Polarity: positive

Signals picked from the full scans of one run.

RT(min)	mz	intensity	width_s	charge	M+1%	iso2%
3.92	304.008	1.6e1	2	-	-	-
3.92	708.060	1.3e1	3	-	-	-
3.94	546.033	1.1e1	5	-	-	-
3.95	1221.309	4.4e1	2	-	-	-
3.95	667.095	4.3e1	4	-	-	-
3.95	1244.304	2.2e1	2	-	-	-
3.96	111.019	3.3e1	15	-	-	-
3.97	186.956	3.0e1	9	-	-	-
3.97	145.932	1.5e1	6	-	-	-
3.98	640.276	2.9e1	4	-	-	-
3.98	787.207	1.9e1	4	-	-	-
3.98	640.770	1.5e1	3	-	-	-
3.99	114.969	1.2e1	5	-	-	-
3.99	169.975	1.0e1	4	-	-	-
4.00	113.965	5.2e1	16	-	-	-
4.01	141.961	3.8e1	26	-	-	-
4.02	154.995	1.0e1	10	-	-	-
4.03	112.955	1.1e1	8	-	-	-
4.03	110.017	1.4e1	7	-	-	-
4.04	432.278	2.6e1	2	-	-	-
4.04	442.126	2.6e1	3	-	-	-
4.04	171.995	1.6e1	3	-	-	-
4.05	127.075	1.5e1	2	-	-	-
4.06	112.017	1.6e1	8	-	-	-
4.07	115.966	1.2e1	8	-	-	-
4.08	619.080	4.3e1	3	-	-	-
4.08	665.079	3.7e1	3	-	-	-
4.08	445.119	2.0e1	3	-	-	-
4.08	659.100	1.8e1	3	-	-	-
4.08	416.233	1.5e1	3	-	-	-
4.08	618.063	5.1e1	4	-	-	-
4.08	310.040	1.6e1	3	-	-	-
4.09	957.140	3.3e1	2	-	-	-
4.10	787.232	3.4e1	3	-	-	-
4.11	436.014	4.0e1	2	-	-	-
4.12	361.054	4.2e1	5	-	-	-
4.12	293.065	3.7e1	4	-	-	-
4.12	1406.171	3.4e1	2	1	84	-
4.12	438.987	2.7e1	3	-	-	-
4.12	1408.194	1.9e1	2	-	-	-
4.14	471.094	5.0e1	2	-	-	-
4.14	431.097	4.1e1	4	-	-	-
4.14	549.159	1.0e1	3	-	-	-
4.15	375.127	2.2e1	3	-	-	-
4.16	773.192	4.1e1	3	-	-	-
4.16	182.979	1.0e1	3	-	-	-
4.18	1694.456	4.9e1	3	-	-	-
4.18	592.605	3.9e1	3	-	-	-
4.18	957.126	2.3e1	4	-	-	-
4.19	567.349	5.0e1	4	-	-	-
4.19	591.605	3.9e1	5	-	-	-
4.19	900.637	3.3e1	3	-	-	-
4.19	330.549	3.1e1	5	-	-	-
4.19	659.087	3.0e1	4	1	40	-
4.19	1748.369	3.0e1	4	-	-	-
4.19	564.590	2.7e1	3	-	-	-
4.19	111.022	2.6e1	4	-	-	-
4.19	330.555	3.5e1	3	-	-	-
4.19	310.040	2.4e1	3	-	-	-
4.19	619.567	1.1e1	3	-	-	-
4.19	708.084	1.0e1	4	-	-	-
4.19	666.090	1.0e1	3	-	-	-
4.20	611.160	2.5e1	9	-	-	-
4.22	181.051	3.2e1	4	-	-	-
4.22	114.969	1.1e1	5	-	-	-
4.23	757.224	2.4e1	7	1	50	-
4.23	612.170	1.2e1	3	-	-	-
4.24	476.308	3.1e1	2	-	-	-
4.24	361.152	1.9e1	4	-	-	-
4.25	493.144	4.1e1	4	-	-	-
4.25	610.271	2.5e1	10	-	-	-
4.25	111.988	1.5e1	7	-	-	-
4.27	237.191	4.8e1	3	-	-	-
4.27	158.004	1.5e1	13	-	-	-
4.27	100.507	1.1e1	9	-	-	-
4.30	186.958	3.1e1	6	-	-	-
4.30	652.084	1.8e1	2	-	-	-
4.30	117.934	1.0e1	7	-	-	-
4.30	1836.376	3.1e1	2	-	-	-
4.30	1189.332	2.4e1	3	-	-	-
4.30	694.077	2.0e1	4	-	-	-
4.30	1214.289	1.9e1	3	-	-	-
4.30	1227.275	1.8e1	3	-	-	-
4.31	648.572	2.4e1	4	-	-	-
4.31	945.648	2.2e1	3	-	-	-
4.31	325.044	1.9e1	5	-	-	-
4.31	1838.416	1.5e1	4	-	-	-
4.31	317.053	1.0e1	4	-	-	-
4.32	529.040	5.3e1	4	-	-	-
4.32	633.130	4.2e1	4	-	-	-
4.33	279.172	2.5e1	4	-	-	-
4.34	169.975	1.2e1	3	-	-	-
4.35	577.154	2.7e1	3	-	-	-
4.35	593.148	1.4e1	2	-	-	-
4.35	112.017	1.1e1	5	-	-	-
4.36	145.929	1.3e1	4	-	-	-
4.38	112.962	1.5e1	5	-	-	-
4.39	111.019	3.6e1	15	-	-	-
4.39	573.097	1.6e1	3	-	-	-
4.41	756.195	5.1e1	4	-	-	-
4.41	525.292	2.3e1	3	-	-	-
4.41	111.985	2.1e1	13	-	-	-
4.41	536.229	1.7e1	4	-	-	-
4.41	542.208	1.3e1	2	-	-	-
4.41	139.989	1.1e1	4	-	-	-
4.41	755.188	3.1e1	5	-	-	-
4.41	665.081	2.3e1	3	-	-	-
4.41	540.190	1.6e1	3	-	-	-
4.41	182.980	1.0e1	6	-	-	-
4.42	577.162	2.3e1	5	-	-	-
4.43	841.119	4.2e1	4	-	-	-
4.43	657.174	1.9e1	3	-	-	-
4.44	801.195	3.7e1	4	-	-	-
4.44	219.102	3.0e1	3	-	-	-
4.44	1272.335	2.9e1	2	-	-	-
4.44	786.190	2.5e1	4	-	-	-
4.44	802.171	2.1e1	5	-	-	-
4.45	623.128	4.9e1	3	-	-	-
4.45	840.120	4.2e1	3	-	-	-
4.45	340.047	2.1e1	3	-	-	-
4.45	559.053	2.0e1	5	-	-	-
4.45	545.195	1.5e1	3	-	-	-
4.46	186.957	3.6e1	20	-	-	-
4.47	114.970	1.2e1	8	-	-	-
4.47	593.163	1.6e1	5	-	-	-
4.48	115.965	1.4e1	6	-	-	-
4.49	111.021	3.7e1	4	-	-	-
4.50	580.171	2.2e1	6	-	-	-
4.51	496.225	2.3e1	4	-	-	-
4.52	611.166	2.1e1	12	-	-	-
4.52	475.233	1.2e1	2	-	-	-
4.53	801.210	4.4e1	3	-	-	-
4.53	771.212	3.4e1	3	1	62	-
4.53	627.172	1.4e1	2	-	-	-
4.53	156.971	1.2e1	4	-	-	-
4.54	654.147	3.1e1	3	-	-	-
4.54	741.198	1.0e1	5	-	-	-
4.55	579.167	4.5e1	3	-	-	-
4.55	332.217	3.7e1	3	-	-	-
4.55	715.143	3.4e1	3	-	-	-
4.55	564.351	2.4e1	3	-	-	-
4.56	112.962	1.1e1	3	-	-	-
4.58	455.104	1.6e1	3	-	-	-
4.58	141.961	4.3e1	33	-	-	-
4.59	158.006	1.7e1	3	-	-	-
4.60	593.156	2.3e1	5	-	-	-
4.61	788.209	1.9e1	5	-	-	-
4.61	154.993	1.5e1	4	-	-	-
4.61	578.159	1.4e1	4	-	-	-
4.62	171.995	1.1e1	10	-	-	-
4.63	114.974	1.1e1	3	-	-	-
4.65	193.091	1.0e1	4	-	-	-
4.66	559.161	2.5e1	3	-	-	-
4.67	115.966	1.5e1	12	-	-	-
4.67	139.986	1.0e1	5	-	-	-
4.68	521.194	3.2e1	4	-	-	-
4.69	626.175	1.1e1	6	-	-	-
4.71	545.195	3.4e1	3	-	-	-
4.71	625.174	2.5e1	6	-	-	-
4.71	289.996	2.5e1	3	-	-	-
4.71	540.240	2.0e1	3	-	-	-
4.72	165.057	3.3e1	4	-	-	-
4.74	112.957	1.4e1	5	-	-	-
4.76	111.988	1.8e1	5	-	-	-
4.78	100.506	1.2e1	9	-	-	-
4.78	157.999	1.1e1	6	-	-	-
4.78	117.937	1.0e1	3	-	-	-
4.79	479.114	3.2e1	4	-	-	-
4.79	186.961	2.9e1	4	-	-	-
4.80	169.983	1.3e1	3	-	-	-
4.80	156.970	1.1e1	6	-	-	-
4.81	652.414	1.1e1	4	-	-	-
4.83	115.969	1.2e1	6	-	-	-
4.83	110.019	1.2e1	19	-	-	-
4.84	145.933	1.5e1	3	-	-	-
4.85	855.141	5.3e1	4	-	-	-
4.85	854.132	5.1e1	3	-	-	-
4.85	758.017	1.1e1	4	-	-	-
4.85	1655.371	1.0e1	2	-	-	-
4.86	679.096	2.0e1	4	-	-	-
4.86	624.277	1.7e1	5	-	-	-
4.87	374.998	3.7e1	4	-	-	-
4.87	398.064	2.6e1	3	-	-	-
4.87	833.200	2.2e1	3	-	-	-
4.87	1625.351	2.1e1	3	-	-	-
4.87	813.163	1.6e1	4	-	-	-
4.87	1572.424	1.4e1	4	-	-	-
4.87	812.162	1.1e1	3	-	-	-
4.88	375.002	2.5e1	4	-	-	-
4.88	1263.336	1.7e1	4	-	-	-
4.88	1104.198	1.5e1	4	-	-	-
4.88	1286.209	1.1e1	2	-	-	-
4.88	790.174	1.1e1	3	-	-	-
4.89	1594.357	4.6e1	4	-	-	-
4.89	1541.409	4.5e1	3	-	-	-
4.89	783.161	3.2e1	3	-	-	-
4.89	797.126	2.2e1	3	-	-	-
4.89	495.133	2.1e1	4	-	-	-
4.89	1597.331	2.0e1	4	-	-	-
4.90	648.082	5.2e1	4	-	-	-
4.90	413.062	4.5e1	4	-	-	-
4.90	649.071	3.6e1	4	-	-	-
4.90	785.189	3.2e1	3	-	-	-
4.90	824.635	1.7e1	5	-	-	-
4.90	829.126	1.2e1	4	-	-	-
4.90	414.064	2.3e1	5	-	-	-
4.91	405.081	1.6e1	4	-	-	-
4.95	463.122	2.0e1	6	-	-	-
4.96	115.964	1.4e1	5	-	-	-
4.96	207.068	3.5e1	3	-	-	-
4.97	111.985	2.0e1	8	-	-	-
4.97	579.162	1.9e1	4	-	-	-
4.98	112.015	1.9e1	8	-	-	-
4.99	355.119	3.1e1	5	-	-	-
5.00	495.131	2.7e1	5	-	-	-
5.00	100.509	1.1e1	5	-	-	-
5.00	156.968	1.1e1	5	-	-	-
5.01	671.197	4.8e1	5	1	40	-
5.02	671.181	3.9e1	5	-	-	-
5.02	772.209	3.2e1	4	-	-	-
5.02	700.200	2.0e1	2	-	-	-
5.02	110.020	1.7e1	2	-	-	-
5.05	569.315	2.7e1	3	-	-	-
5.05	111.981	2.4e1	5	-	-	-
5.05	331.083	2.1e1	4	-	-	-
5.05	169.979	1.9e1	9	-	-	-
5.05	209.155	1.4e1	3	-	-	-
5.06	186.960	4.8e1	14	-	-	-
5.06	594.267	2.7e1	10	-	-	-
5.06	493.141	1.6e1	4	-	-	-
5.06	802.239	1.0e1	5	-	-	-
5.07	655.183	1.4e1	3	-	-	-
5.07	154.992	1.1e1	3	-	-	-
5.08	589.185	2.5e1	4	-	-	-
5.08	112.960	1.6e1	8	-	-	-
5.08	801.212	1.3e1	3	-	-	-
5.08	143.960	1.2e1	7	-	-	-
5.09	158.006	2.2e1	11	-	-	-
5.11	559.157	2.0e1	5	-	-	-
5.12	447.184	4.1e1	4	-	-	-
5.12	145.933	1.3e1	6	-	-	-
5.12	141.960	3.7e1	13	-	-	-
5.12	139.987	1.2e1	3	-	-	-
5.14	763.188	2.5e1	3	-	-	-
5.14	115.963	1.7e1	5	-	-	-
5.14	358.282	1.2e1	3	-	-	-
5.15	111.983	2.7e1	11	-	-	-
5.15	594.253	2.5e1	5	-	-	-
5.15	569.183	1.9e1	3	-	-	-
5.15	112.955	1.2e1	4	-	-	-
5.16	787.195	3.2e1	4	-	-	-
5.17	317.033	3.4e1	4	-	-	-
5.17	787.210	3.2e1	5	-	-	-
5.19	114.973	1.4e1	4	-	-	-
5.20	130.966	5.2e1	3	-	-	-
5.20	145.931	1.3e1	5	-	-	-
5.21	503.193	2.4e1	4	-	-	-
5.22	115.965	1.7e1	19	-	-	-
5.22	158.002	1.3e1	8	-	-	-
5.23	393.186	1.6e1	2	-	-	-
5.25	351.070	1.1e1	3	-	-	-
5.26	141.962	4.1e1	23	-	-	-
5.26	401.150	1.7e1	6	-	-	-
5.26	355.098	1.5e1	4	-	-	-
5.26	770.173	1.2e1	3	-	-	-
5.27	773.231	1.2e1	4	-	-	-
5.28	892.179	1.0e1	5	-	-	-
5.29	112.015	1.9e1	20	-	-	-
5.29	149.029	1.3e1	4	-	-	-
5.30	633.082	2.8e1	3	-	-	-
5.31	546.046	1.4e1	3	-	-	-
5.32	354.095	4.2e1	4	-	-	-
5.32	1530.303	2.5e1	3	1	120	-
5.32	330.074	1.3e1	4	-	-	-
5.32	1533.294	1.0e1	2	-	-	-
5.33	354.087	3.4e1	3	-	-	-
5.34	214.181	4.7e1	4	-	-	-
5.34	956.245	1.4e1	3	-	-	-
5.34	948.467	1.3e1	4	-	-	-
5.35	133.102	1.8e1	3	-	-	-
5.37	266.066	1.6e1	3	-	-	-
5.37	424.115	1.4e1	3	-	-	-
5.38	169.983	1.2e1	4	-	-	-
5.40	835.256	2.3e1	4	1	43	-
5.40	111.519	1.2e1	4	-	-	-
5.43	171.994	1.6e1	8	-	-	-
5.44	186.954	3.4e1	4	-	-	-
5.45	520.227	2.1e1	8	-	-	-
5.47	111.983	2.2e1	12	-	-	-
5.47	741.202	1.8e1	5	-	-	-
5.48	156.966	1.3e1	5	-	-	-
5.48	112.961	1.0e1	7	-	-	-
5.51	100.507	1.1e1	2	-	-	-
5.51	186.960	4.3e1	13	-	-	-
5.52	771.204	2.7e1	6	-	-	-
5.52	963.287	2.0e1	2	-	-	-
5.52	154.996	1.3e1	3	-	-	-
5.52	773.222	1.0e1	5	-	-	-
5.53	745.215	4.8e1	6	-	-	-
5.53	331.080	3.2e1	6	-	-	-
5.53	772.229	1.4e1	4	-	-	-
5.55	714.205	1.6e1	4	-	-	-
5.56	159.963	1.6e1	3	-	-	-
5.56	111.987	2.2e1	4	-	-	-
5.58	635.273	1.7e1	3	-	-	-
5.58	139.026	1.2e1	3	-	-	-
5.59	595.304	3.5e1	4	-	-	-
5.60	271.195	2.0e1	4	-	-	-
5.60	159.970	1.3e1	5	-	-	-
5.60	635.301	1.2e1	4	-	-	-
5.60	102.015	1.1e1	5	-	-	-
5.61	433.239	3.7e1	4	-	-	-
5.61	110.019	2.0e1	26	-	-	-
5.61	171.995	1.2e1	4	-	-	-
5.64	143.957	1.2e1	6	-	-	-
5.65	145.932	1.3e1	7	-	-	-
5.65	829.195	1.0e1	4	-	-	-
5.66	599.309	4.3e1	4	1	29	-
5.66	719.223	4.1e1	4	-	-	-
5.66	115.966	1.7e1	10	-	-	-
5.66	171.992	1.4e1	3	-	-	-
5.67	719.210	4.3e1	4	-	-	-
5.68	111.984	1.9e1	5	-	-	-
5.69	112.962	1.3e1	8	-	-	-
5.73	739.186	3.8e1	4	-	-	-
5.73	741.197	3.1e1	4	-	-	-
5.73	156.971	1.3e1	8	-	-	-
5.73	115.969	1.1e1	4	-	-	-
5.74	711.191	2.5e1	5	-	-	-
5.75	186.962	4.1e1	5	-	-	-
5.76	579.140	2.9e1	3	-	-	-
5.76	158.005	1.5e1	17	-	-	-
5.77	171.997	1.2e1	4	-	-	-
5.78	213.150	2.2e1	4	-	-	-
5.78	100.507	1.6e1	4	-	-	-
5.79	271.193	2.4e1	4	-	-	-
5.81	115.962	1.7e1	3	-	-	-
5.81	613.322	1.0e1	5	-	-	-
5.82	579.135	5.4e1	5	-	-	-
5.83	186.957	4.3e1	15	-	-	-
5.83	241.889	1.0e1	5	-	-	-
5.84	158.007	1.9e1	2	-	-	-
5.88	227.028	2.2e1	3	-	-	-
5.89	154.990	1.4e1	4	-	-	-
5.89	141.961	4.6e1	19	-	-	-
5.91	112.016	2.7e1	22	-	-	-
5.91	117.961	1.0e1	10	-	-	-
5.92	233.988	1.3e1	4	-	-	-
5.93	329.983	3.6e1	3	-	-	-
5.93	233.982	1.7e1	5	-	-	-
5.94	139.037	4.0e1	5	-	-	-
5.95	358.135	3.8e1	4	-	-	-
5.95	186.956	3.3e1	4	-	-	-
5.95	154.991	1.7e1	7	-	-	-
5.95	100.510	1.1e1	11	-	-	-
5.95	171.991	1.1e1	6	-	-	-
6.00	158.004	1.5e1	13	-	-	-
6.00	114.970	1.1e1	10	-	-	-
6.00	687.199	1.1e1	3	-	-	-
6.01	169.978	2.2e1	16	-	-	-
6.01	110.019	1.9e1	9	-	-	-
6.02	100.508	1.3e1	9	-	-	-
6.07	700.194	2.2e1	4	-	-	-
6.07	149.955	1.0e1	3	-	-	-
6.08	112.017	2.1e1	4	-	-	-
6.08	469.118	1.6e1	2	-	-	-
6.08	807.354	1.0e1	3	-	-	-
6.09	236.940	1.8e1	2	-	-	-
6.10	659.194	2.7e1	5	-	-	-
6.11	171.994	1.9e1	6	-	-	-
6.11	241.895	1.3e1	3	-	-	-
6.11	184.977	1.2e1	5	-	-	-
6.11	353.085	1.3e1	4	-	-	-
6.12	515.131	1.1e1	3	-	-	-
6.13	689.216	4.7e1	4	-	-	-
6.14	689.205	4.8e1	5	-	-	-
6.15	159.967	1.5e1	4	-	-	-
6.16	629.143	2.0e1	3	-	-	-
6.16	154.995	1.5e1	9	-	-	-
6.16	115.965	1.9e1	6	-	-	-
6.18	111.985	3.1e1	10	-	-	-
6.22	171.997	1.5e1	7	-	-	-
6.24	823.342	2.7e1	4	-	-	-
6.24	145.938	2.1e1	5	-	-	-
6.25	342.313	1.1e1	2	-	-	-
6.27	141.961	5.4e1	10	-	-	-
6.29	159.965	1.6e1	18	-	-	-
6.30	100.508	1.7e1	16	-	-	-
6.32	114.969	1.3e1	5	-	-	-
6.33	186.960	4.3e1	5	1	12	-
6.33	399.197	2.5e1	4	-	-	-
6.33	399.203	2.9e1	6	-	-	-
6.33	161.133	1.0e1	3	-	-	-
6.37	141.962	5.1e1	36	-	-	-
6.38	169.980	1.6e1	7	-	-	-
6.38	154.996	1.2e1	3	-	-	-
6.40	112.016	2.6e1	20	-	-	-
6.42	547.291	3.0e1	5	-	-	-
6.42	548.301	1.4e1	3	-	-	-
6.42	112.957	1.2e1	3	-	-	-
